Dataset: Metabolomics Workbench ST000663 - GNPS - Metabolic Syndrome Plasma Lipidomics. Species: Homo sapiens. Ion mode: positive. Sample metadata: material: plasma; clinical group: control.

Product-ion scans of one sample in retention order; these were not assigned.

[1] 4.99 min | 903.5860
219.174 84
334.180 18
441.298 29
552.343 168
580.364 16
626.497 22
756.427 22
756.462 21
770.504 121
798.487 33
840.449 28
841.358 31
843.379 19
843.467 22
843.490 16
868.545 55
886.542 50
903.581 999

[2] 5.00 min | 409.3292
57.071 46
71.087 52
114.137 75
121.029 41
149.024 999
150.028 472
151.072 190
165.092 43
167.038 109
168.039 98
177.090 40
180.960 36
262.143 44
279.162 112
349.115 38
373.322 39
392.291 575
409.325 450

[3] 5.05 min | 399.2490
199.072 175
199.080 204
256.965 480
274.967 68
299.161 71
338.965 266
399.245 999

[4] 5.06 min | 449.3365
59.063 972
449.338 999

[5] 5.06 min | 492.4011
60.083 47
102.130 845
251.044 155
307.113 360
363.170 999
419.228 297
419.242 175
425.747 101
473.830 53
475.289 918

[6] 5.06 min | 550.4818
88.077 40
88.112 722
335.114 234
490.246 189
550.484 999

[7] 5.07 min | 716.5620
155.109 50
184.074 357
282.286 76
383.242 883
467.373 999
549.020 94
681.517 184
681.543 103
716.565 54

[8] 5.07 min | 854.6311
184.071 207
185.080 17
447.100 36
698.543 22
751.514 70
794.475 48
796.547 36
808.539 24
854.625 999

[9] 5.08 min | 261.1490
98.976 999
98.997 49
99.978 198
140.999 235
141.042 117
158.997 290
160.000 125
160.038 42
200.022 140
201.051 47

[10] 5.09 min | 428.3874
88.111 153
162.949 35
165.092 175
368.245 105
428.393 999

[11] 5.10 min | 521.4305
59.062 221
101.064 107
133.085 31
445.358 168
521.427 999

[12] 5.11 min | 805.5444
334.182 129
352.197 66
413.270 179
414.266 48
414.286 96
415.205 366
415.283 216
429.389 171
552.344 28
570.341 112
620.530 741
770.496 131
770.518 98
788.505 132
805.547 999
